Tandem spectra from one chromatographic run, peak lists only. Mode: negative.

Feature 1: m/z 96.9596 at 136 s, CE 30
78.9587 94
96.9597 999

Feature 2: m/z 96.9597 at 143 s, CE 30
78.9587 102
96.9597 999

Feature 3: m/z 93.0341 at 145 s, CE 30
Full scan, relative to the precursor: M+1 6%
93.0341 999

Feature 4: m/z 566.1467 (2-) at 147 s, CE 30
127.0395 999
139.0032 672
145.0499 339
155.0343 768
157.0134 249
173.0448 319
175.0239 807
199.0237 906
217.0344 564
303.0699 278
387.0909 315
421.1226 288
435.0285 190
514.1230 285
709.1815 406
727.1907 875
728.1909 263
969.2170 177

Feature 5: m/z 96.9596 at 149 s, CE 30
78.9587 98
96.9597 999

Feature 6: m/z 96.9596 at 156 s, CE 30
69.0344 7
78.9587 102
95.0499 10
96.9597 999

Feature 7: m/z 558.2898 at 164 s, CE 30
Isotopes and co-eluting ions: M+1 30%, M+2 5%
130.0867 283
172.0970 999
173.1004 48

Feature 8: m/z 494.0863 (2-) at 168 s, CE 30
113.0240 126
157.0135 23
175.0234 30
175.0395 45
193.0335 38
193.0500 64
285.0391 999
286.0424 134
351.0551 72
397.0564 32
406.0621 23
494.0837 25
509.0764 107
527.0888 65
703.1327 65

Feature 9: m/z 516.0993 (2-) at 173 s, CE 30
113.0240 177
157.0134 32
175.0234 36
175.0396 57
193.0341 59
193.0507 40
299.0181 52
314.0417 201
315.0485 81
329.0651 999
330.0687 161
351.0558 105
428.0761 38
509.0760 182
516.0965 46
527.0897 83
703.1332 115
704.1362 37

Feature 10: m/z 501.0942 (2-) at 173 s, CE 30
113.0240 195
157.0136 30
175.0233 31
175.0396 53
193.0341 58
193.0504 41
284.0312 258
285.0374 83
299.0545 999
300.0580 149
329.0641 35
351.0553 109
509.0758 154
510.0781 25
527.0901 74
703.1319 66
704.1358 23

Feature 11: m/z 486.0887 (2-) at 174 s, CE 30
113.0239 137
157.0134 28
175.0234 25
175.0395 31
193.0339 41
193.0504 30
195.0654 38
269.0441 999
270.0474 134
351.0551 72
509.0755 126
510.0795 22
527.0895 55
703.1323 68

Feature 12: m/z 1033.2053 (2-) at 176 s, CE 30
157.0135 100
175.0236 100
193.0338 211
193.0504 83
315.0497 46
329.0650 80
333.0444 64
351.0550 231
447.0748 36
465.0863 63
509.0753 861
510.0785 77
527.0917 264
528.0948 31
703.1320 999
704.1354 147
839.1468 116
1033.2042 524

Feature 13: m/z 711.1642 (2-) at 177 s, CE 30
165.0551 143
175.0238 43
175.0401 58
193.0510 285
195.0651 108
245.0922 101
314.0425 145
315.0493 63
329.0648 999
330.0688 145
351.0554 116
509.0769 256
516.0981 153
516.6000 60
527.0889 100
623.1577 46
703.1324 225
704.1335 62

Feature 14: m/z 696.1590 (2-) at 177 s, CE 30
193.0512 196
245.0926 145
257.0917 116
259.1072 185
260.1139 115
271.1075 215
272.1144 116
273.1225 102
275.1023 485
276.1058 101
289.1182 155
290.1255 590
291.1298 128
299.0546 657
334.1152 999
335.1199 365
509.0760 175
703.1327 207

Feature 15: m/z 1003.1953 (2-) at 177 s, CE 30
157.0135 109
175.0238 102
193.0342 237
193.0507 83
285.0392 36
299.0546 73
333.0447 75
351.0549 268
447.0763 39
465.0861 71
509.0754 999
510.0783 92
527.0905 315
673.1213 147
703.1322 967
704.1351 140
809.1376 105
1003.1933 597

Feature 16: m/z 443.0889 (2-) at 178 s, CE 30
99.0084 92
113.0239 131
149.0239 40
164.0472 148
175.0240 52
190.0261 31
205.0496 93
208.0369 40
223.0601 360
224.0637 39
299.0181 100
314.0418 290
315.0472 82
329.0650 999
330.0684 159
333.0450 75
351.0545 48
557.1113 27

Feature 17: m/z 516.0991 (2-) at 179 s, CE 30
113.0239 169
157.0134 39
175.0234 32
175.0393 66
193.0340 57
193.0504 52
299.0178 57
314.0416 200
315.0480 83
329.0649 999
330.0683 171
351.0553 102
428.0763 38
509.0754 167
516.0967 38
527.0895 89
703.1328 115
704.1356 34

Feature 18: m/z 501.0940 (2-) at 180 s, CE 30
113.0239 279
145.0290 80
163.0391 59
175.0230 57
193.0324 124
284.0312 201
285.0370 70
299.0546 999
300.0583 132
314.0414 130
315.0468 59
329.0650 733
330.0680 97
351.0551 190
509.0753 299
527.0886 146
673.1236 70
703.1324 121

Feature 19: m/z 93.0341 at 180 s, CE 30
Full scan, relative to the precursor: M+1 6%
93.0341 999

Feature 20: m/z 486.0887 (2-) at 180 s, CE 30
113.0239 131
157.0138 27
175.0233 34
175.0396 28
193.0308 44
193.0504 31
269.0441 999
270.0476 125
284.0318 22
299.0546 101
351.0550 91
509.0758 183
510.0803 28
527.0899 69
703.1321 113
704.1356 31

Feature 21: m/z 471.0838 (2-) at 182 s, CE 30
99.0083 34
113.0239 127
145.0290 62
157.0136 26
163.0392 47
175.0239 32
193.0341 52
269.0442 999
270.0477 138
351.0549 87
509.0756 147
510.0795 22
527.0862 66
673.1229 78

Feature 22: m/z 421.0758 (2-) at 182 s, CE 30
99.0084 137
113.0239 157
135.0444 58
164.0472 114
165.0546 112
179.0340 240
193.0520 90
205.0491 69
223.0601 321
224.0633 69
285.0390 999
286.0423 154
300.0250 91
314.0417 87
315.0491 267
329.0648 233
333.0449 76
351.0552 67

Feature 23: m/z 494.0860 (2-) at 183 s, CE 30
113.0239 193
145.0287 37
157.0135 40
163.0390 47
175.0396 52
193.0338 48
193.0503 52
285.0390 999
286.0422 152
299.0547 110
315.0496 128
329.0650 137
351.0545 98
397.0566 43
494.0885 48
509.0757 144
527.0884 93
703.1321 92

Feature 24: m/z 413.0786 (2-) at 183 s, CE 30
99.0083 75
113.0240 121
149.0238 39
164.0472 137
175.0236 36
190.0262 30
205.0502 80
208.0363 33
223.0604 319
269.0441 999
270.0476 140
284.0307 33
285.0390 94
299.0548 73
311.0569 30
333.0449 45
351.0544 47
447.0913 33

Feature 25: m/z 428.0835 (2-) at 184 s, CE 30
99.0085 122
113.0240 167
134.0368 161
149.0602 43
164.0467 42
175.0235 50
175.0396 99
193.0502 401
223.0602 120
284.0312 95
299.0174 78
299.0550 290
314.0418 282
315.0474 88
329.0651 999
330.0685 159
333.0451 83
351.0552 64

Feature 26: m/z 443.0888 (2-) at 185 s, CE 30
99.0084 98
113.0240 125
149.0238 36
164.0471 133
175.0238 52
179.0703 26
190.0260 28
205.0499 96
208.0365 36
223.0602 396
224.0636 43
299.0187 77
314.0417 265
315.0475 78
329.0651 999
330.0685 152
333.0445 69
351.0552 40

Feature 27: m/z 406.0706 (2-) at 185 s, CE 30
99.0084 107
113.0239 99
134.0366 119
165.0548 50
175.0392 76
193.0502 298
239.1276 50
251.1276 74
271.1537 59
284.0313 56
285.0392 999
286.0424 136
299.0550 114
301.0336 46
333.0444 42
351.0551 51
387.1638 62
443.0594 47

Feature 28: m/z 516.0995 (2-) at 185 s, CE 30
113.0240 168
157.0137 34
175.0234 31
175.0395 62
193.0340 56
193.0504 49
299.0178 51
314.0417 190
315.0478 82
329.0650 999
330.0685 155
351.0555 102
428.0766 31
509.0755 185
516.0963 29
527.0900 81
703.1324 112
704.1352 35

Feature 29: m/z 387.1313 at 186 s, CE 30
96.9596 102
213.1119 27
221.1174 23
233.1172 22
235.1330 39
239.1278 229
241.1433 31
251.1277 358
252.1308 38
253.1433 89
263.1278 60
269.1383 74
281.1381 215
282.1415 21
299.1489 150
311.1027 31
359.1696 84
387.1257 999

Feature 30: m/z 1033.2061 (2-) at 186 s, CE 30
157.0134 93
175.0237 87
193.0342 198
193.0506 77
289.0545 30
315.0494 41
329.0648 73
333.0447 61
351.0549 221
447.0751 33
465.0864 63
509.0753 800
510.0789 82
527.0914 249
703.1320 999
704.1349 161
839.1474 111
1033.2035 502

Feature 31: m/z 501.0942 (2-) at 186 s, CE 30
113.0239 260
145.0290 62
157.0135 44
175.0233 53
175.0397 53
193.0317 96
284.0312 223
285.0371 70
299.0545 999
300.0581 152
314.0417 98
315.0482 49
329.0651 465
330.0696 71
351.0552 164
509.0754 242
527.0887 135
703.1321 132

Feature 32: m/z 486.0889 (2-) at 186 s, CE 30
113.0239 218
145.0289 64
157.0134 41
163.0396 43
175.0229 46
193.0321 84
269.0443 999
270.0474 133
284.0312 142
285.0374 60
299.0546 670
300.0579 95
351.0555 149
509.0758 252
510.0799 42
527.0895 124
673.1237 56
703.1332 104

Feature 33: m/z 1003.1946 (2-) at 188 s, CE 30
157.0134 116
163.0392 41
175.0237 114
193.0342 241
193.0506 64
299.0545 64
333.0445 74
351.0548 292
465.0865 76
509.0753 999
510.0790 96
527.0898 311
673.1219 317
674.1261 41
703.1320 862
704.1353 115
809.1379 89
1003.1932 599

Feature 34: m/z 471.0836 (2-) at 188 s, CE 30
99.0084 31
113.0239 123
145.0288 71
157.0135 27
163.0392 54
175.0240 30
193.0343 66
269.0442 999
270.0477 141
351.0549 83
509.0760 148
510.0792 28
527.0864 70
673.1232 87
674.1270 25

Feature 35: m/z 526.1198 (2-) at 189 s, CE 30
113.0238 265
134.0367 145
149.0601 44
150.0315 172
157.0137 47
165.0549 460
175.0238 128
180.0417 41
193.0500 658
195.0655 173
299.0178 46
314.0414 230
315.0471 66
329.0650 999
330.0684 181
333.0445 263
341.1007 126
351.0549 106

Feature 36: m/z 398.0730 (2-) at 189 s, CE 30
85.0292 43
96.9597 21
99.0083 84
113.0240 105
134.0367 112
149.0598 29
175.0235 32
175.0395 80
178.0259 25
193.0500 355
194.0530 27
269.0441 999
270.0474 140
285.0388 70
333.0447 57
351.0549 41
427.0645 23
527.0997 25

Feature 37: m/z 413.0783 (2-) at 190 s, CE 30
99.0084 135
113.0238 198
134.0366 61
163.0393 153
164.0468 102
175.0235 81
193.0506 199
223.0601 295
269.0441 999
270.0474 140
284.0307 160
299.0546 548
300.0580 75
314.0413 84
329.0648 305
330.0680 60
333.0446 140
351.0551 101

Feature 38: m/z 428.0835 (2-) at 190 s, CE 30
99.0084 104
113.0240 127
134.0367 138
149.0601 34
157.0131 24
175.0234 45
175.0395 91
193.0499 449
194.0533 34
299.0180 68
299.0555 40
314.0416 270
315.0479 74
329.0650 999
330.0684 174
333.0450 86
351.0556 48
527.1010 33

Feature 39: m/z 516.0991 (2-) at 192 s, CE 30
113.0239 237
173.0447 224
175.0387 64
179.0341 165
191.0554 81
193.0301 61
267.0710 98
299.0179 79
314.0414 256
315.0477 84
329.0650 999
330.0687 150
351.0554 119
353.0862 217
354.0893 58
509.0759 148
527.0891 70
703.1343 77

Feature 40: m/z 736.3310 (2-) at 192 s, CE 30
191.0553 47
233.0660 69
320.0905 101
640.3007 39
706.3190 999
706.8209 838
707.3225 363
707.8244 69
957.4999 57
958.4951 34
1101.5455 73
1102.5472 50
1119.5532 480
1120.5568 325
1121.5597 117
1413.6510 148
1414.6492 129
1415.6508 52

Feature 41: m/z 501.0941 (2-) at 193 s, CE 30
113.0239 295
145.0287 133
163.0392 74
175.0235 65
193.0324 116
284.0310 149
299.0547 782
300.0588 100
314.0416 204
315.0474 83
329.0650 999
330.0693 158
351.0554 221
509.0754 293
510.0811 56
527.0875 158
673.1209 100
703.1359 87

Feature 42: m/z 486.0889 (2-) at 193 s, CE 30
113.0239 175
145.0291 45
157.0135 35
175.0233 34
175.0396 30
193.0320 77
269.0441 999
270.0475 136
284.0310 74
299.0546 389
300.0570 53
351.0550 118
509.0754 219
510.0794 30
527.0897 94
673.1212 37
703.1334 110
704.1369 35

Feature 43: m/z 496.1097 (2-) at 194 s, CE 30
113.0240 171
119.0497 45
121.0291 74
134.0367 49
150.0315 62
163.0395 208
165.0550 146
175.0238 59
193.0507 141
195.0651 49
269.0443 999
270.0478 136
283.0233 56
299.0547 61
301.0331 48
333.0449 128
341.1018 73
496.1128 46

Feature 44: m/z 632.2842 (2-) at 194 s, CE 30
205.0708 25
299.0544 92
469.2190 21
559.2568 23
623.2777 30
623.7772 22
632.2833 999
763.4233 60
764.4279 24
781.4344 68
782.4344 28
863.4382 30
877.4540 39
895.4644 80
896.4685 34
939.4540 101
940.4566 42
1039.5056 24

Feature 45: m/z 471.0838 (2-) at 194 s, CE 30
99.0084 32
113.0239 131
145.0288 73
157.0133 27
163.0393 53
175.0236 30
193.0333 51
269.0441 999
270.0476 138
285.0389 27
351.0547 92
509.0757 139
510.0780 25
527.0866 68
673.1223 80
674.1230 21

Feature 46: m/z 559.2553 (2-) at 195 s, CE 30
119.0341 14
131.0343 13
161.0448 19
221.0655 16
478.2281 17
559.2553 999
763.4214 39
764.4216 14
781.4335 55
782.4402 25
863.4343 35
864.4478 13
877.4547 23
895.4647 56
896.4662 27
913.4759 19
939.4537 73
940.4580 34

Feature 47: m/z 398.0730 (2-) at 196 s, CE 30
85.0292 45
99.0083 82
113.0240 114
134.0367 100
149.0600 32
163.0393 45
175.0233 40
175.0396 55
193.0500 322
194.0533 27
269.0442 999
270.0476 145
284.0315 31
299.0547 104
333.0446 62
351.0544 47
427.0652 24
527.1017 22

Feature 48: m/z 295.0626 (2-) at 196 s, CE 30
71.0136 109
81.0343 487
96.9597 210
99.0448 83
101.0240 289
121.0290 55
223.0421 981
223.5438 227
255.0289 125
264.0638 93
284.0313 999
285.0388 934
286.0427 144
429.0821 59
447.0916 471
448.0942 110
489.1016 583
490.1064 141

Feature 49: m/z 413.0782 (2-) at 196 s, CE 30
96.9597 825
98.9556 227
99.0085 101
113.0240 166
119.0496 143
145.0288 149
163.0394 429
193.0504 179
256.9962 233
257.9989 172
258.9932 174
284.0311 122
299.0549 402
314.0418 255
315.0466 91
329.0652 999
330.0688 168
333.0448 102

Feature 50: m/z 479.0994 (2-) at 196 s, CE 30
113.0240 264
145.0288 112
175.0396 229
193.0516 148
268.0359 89
269.0441 999
270.0475 129
285.0388 120
299.0546 194
351.0551 120
382.0703 202
391.0763 189
406.0803 69
431.0961 441
432.0993 76
461.1066 83
479.0969 217
513.1059 263

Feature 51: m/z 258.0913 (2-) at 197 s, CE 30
59.0136 999
71.0135 84
75.0085 158
85.0291 136
87.0084 88
99.0084 75
113.0239 197
133.0577 364
171.1018 67
195.1382 308
207.1017 328
213.1489 123
215.0822 90
239.1280 148
249.0602 254
258.0881 127
267.0709 252
457.1702 260

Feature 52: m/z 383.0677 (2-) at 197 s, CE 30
85.0291 33
99.0084 65
113.0240 87
119.0497 132
145.0289 114
163.0394 383
164.0428 30
175.0235 30
193.0339 21
269.0442 999
270.0477 136
285.0392 70
333.0448 61
351.0548 54
427.0627 21
497.0925 39

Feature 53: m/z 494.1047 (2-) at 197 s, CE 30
113.0239 419
157.0134 92
175.0397 400
193.0518 190
269.0444 533
284.0309 152
285.0387 212
299.0545 999
300.0578 163
329.0640 196
351.0554 196
397.0752 256
406.0813 285
406.5822 122
461.1061 443
494.1040 364
509.0753 103
513.1068 196

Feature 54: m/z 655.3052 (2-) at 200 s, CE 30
149.0453 50
559.2701 55
624.2867 67
624.7925 65
625.2936 851
625.7953 569
626.2982 106
939.4856 56
957.5009 259
958.5049 123
1089.5397 101
1090.5494 51
1119.5494 65
1249.5797 107
1250.5846 120
1251.5938 999
1252.5972 566
1253.5990 128

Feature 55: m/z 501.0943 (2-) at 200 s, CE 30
113.0239 220
145.0288 113
152.0108 338
163.0394 78
175.0234 47
193.0338 99
299.0174 53
299.0550 148
314.0415 220
315.0481 85
329.0650 999
330.0685 182
351.0554 145
399.0912 250
509.0755 173
527.0864 100
673.1238 78
779.4172 58

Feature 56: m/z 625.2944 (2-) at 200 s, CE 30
131.0343 66
137.0238 20
143.0344 51
157.0134 24
161.0447 74
163.0601 33
165.0547 20
205.0708 54
283.0236 29
625.2946 999
925.4695 19
957.5001 112
958.5031 59
1071.5326 140
1072.5320 62
1089.5428 421
1090.5442 218
1091.5496 56

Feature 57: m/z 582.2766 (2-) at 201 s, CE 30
122.8402 51
122.9517 33
131.0342 65
152.0110 109
165.0548 134
195.0653 102
205.0701 37
387.1420 37
399.0909 158
417.1006 100
552.2661 166
552.7670 111
553.2702 37
973.4966 131
974.4983 69
1105.5382 999
1106.5408 661
1107.5426 225

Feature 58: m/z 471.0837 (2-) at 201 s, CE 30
99.0083 33
113.0239 136
145.0288 68
157.0136 22
163.0393 47
175.0241 27
193.0343 55
269.0441 999
270.0475 138
351.0549 79
497.0916 20
509.0760 145
510.0788 23
527.0858 75
673.1218 91
674.1228 27

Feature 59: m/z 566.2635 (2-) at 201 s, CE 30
119.0343 37
131.0344 34
143.0343 39
163.0606 26
205.0709 54
557.2568 52
566.2629 999
631.3812 48
649.3909 55
731.3962 25
763.4212 77
764.4268 27
807.4148 82
808.4158 28
943.4919 26
953.4675 77
954.4692 32
1075.5280 209

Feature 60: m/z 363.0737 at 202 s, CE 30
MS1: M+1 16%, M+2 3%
96.9597 112
363.0735 999

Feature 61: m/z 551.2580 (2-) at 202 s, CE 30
131.0344 27
143.0344 25
149.0446 21
163.0598 24
205.0710 37
520.2598 16
542.2504 26
542.7535 24
551.2576 999
552.7599 27
601.3691 26
619.3827 23
733.4093 30
777.3971 37
778.4045 17
953.4698 111
954.4751 62
955.4836 15

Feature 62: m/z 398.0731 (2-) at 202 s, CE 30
99.0084 135
113.0240 172
119.0498 150
145.0289 120
149.0453 106
152.0109 93
163.0394 404
193.0507 184
223.1328 126
267.1593 79
269.0443 586
270.0479 92
284.0313 298
285.0381 107
299.0547 999
300.0580 155
333.0449 117
351.0553 82

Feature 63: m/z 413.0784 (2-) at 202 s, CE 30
96.9597 191
99.0083 168
113.0240 225
119.0498 166
145.0289 145
163.0394 440
193.0511 144
223.0600 152
269.0443 611
284.0310 135
299.0177 84
299.0549 487
314.0418 269
315.0471 102
329.0650 999
330.0683 163
333.0447 159
351.0552 97

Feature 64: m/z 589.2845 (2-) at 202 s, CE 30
124.3982 48
124.5097 26
143.0345 28
161.0446 31
163.0607 21
205.0707 37
486.2445 72
486.7444 32
559.2734 107
559.7737 66
793.4399 23
957.5032 106
958.5063 52
1101.5363 23
1119.5526 999
1120.5563 522
1121.5575 141

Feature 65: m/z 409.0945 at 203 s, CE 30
96.9596 999
256.9962 323

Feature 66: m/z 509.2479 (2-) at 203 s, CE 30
106.6117 48
106.7233 22
113.0239 56
131.0341 43
157.0133 25
299.0547 57
329.0260 25
329.0696 49
479.2346 70
479.7379 34
489.3557 20
603.3903 20
779.4162 24
827.4409 91
828.4480 39
959.4802 999
960.4832 459
961.4852 93

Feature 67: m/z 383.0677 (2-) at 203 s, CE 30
85.0291 32
99.0083 56
113.0240 83
119.0497 104
145.0289 92
163.0394 347
164.0427 29
175.0241 37
269.0442 999
270.0475 133
333.0446 72
351.0546 49
497.0915 44

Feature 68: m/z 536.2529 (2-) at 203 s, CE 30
113.0239 54
115.0395 12
131.0345 33
137.0239 77
143.0343 18
149.0449 20
152.0108 32
205.0706 31
399.0910 150
527.2455 30
527.7473 13
536.2523 999
601.3723 23
619.3824 27
733.4128 37
777.4019 38
923.4604 138
924.4630 55

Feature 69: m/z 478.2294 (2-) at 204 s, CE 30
101.0240 45
113.0240 43
119.0345 19
131.0345 14
139.0029 8
149.0447 21
157.0132 9
478.2288 999
601.3701 19
619.3830 21
627.3501 8
701.3906 14
733.4131 19
777.4017 24
778.4159 12
807.4134 167
808.4157 66
809.4203 9

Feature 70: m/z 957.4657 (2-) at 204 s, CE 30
157.0136 8
619.3817 10
701.3854 9
777.4025 54
778.4072 12
895.4656 35
896.4710 10
913.4757 10
957.4652 999
959.4633 15
1089.5299 5

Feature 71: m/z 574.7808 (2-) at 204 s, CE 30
121.0635 49
121.1753 31
131.0343 35
163.0607 20
205.0702 41
1089.5427 999
1090.5459 669
1091.5511 225
1092.5551 27

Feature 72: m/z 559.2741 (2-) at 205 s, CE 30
117.7291 47
131.0343 68
143.0337 43
161.0444 52
205.0707 57
269.0449 46
470.2311 44
486.2444 282
486.7462 135
487.2440 32
559.2715 260
939.4824 31
957.5009 233
958.5049 118
973.4917 39
1059.5325 999
1060.5347 531
1061.5312 112

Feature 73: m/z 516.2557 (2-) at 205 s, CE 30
108.1693 46
113.0239 271
157.0135 47
175.0243 48
223.1328 63
249.0603 422
267.0707 504
309.0812 90
329.0651 200
413.2153 85
455.1874 60
473.2003 184
486.2458 66
499.1783 56
811.4440 76
973.4966 999
974.4987 574
975.5024 176

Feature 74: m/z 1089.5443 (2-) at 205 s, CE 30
157.0134 9
163.0603 14
205.0707 26
247.0807 5
605.4014 10
719.4352 5
763.4232 15
881.4875 6
1027.5424 7
1071.5345 20
1072.5311 6
1089.5420 999
1091.5295 7

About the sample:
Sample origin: Medicago sativa (alfalfa silage)
MS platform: Thermo Orbitrap Exploris 120
This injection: method: negative mode; material: alfalfa silage; treatment: no inoculation (water spray control); sample source: CK Silage; factor: No inoculation; chromatography: Reversed phase; Phenomenex Kinetex HILIC (50 x 2.1 mm, 2.6 μm)
Project: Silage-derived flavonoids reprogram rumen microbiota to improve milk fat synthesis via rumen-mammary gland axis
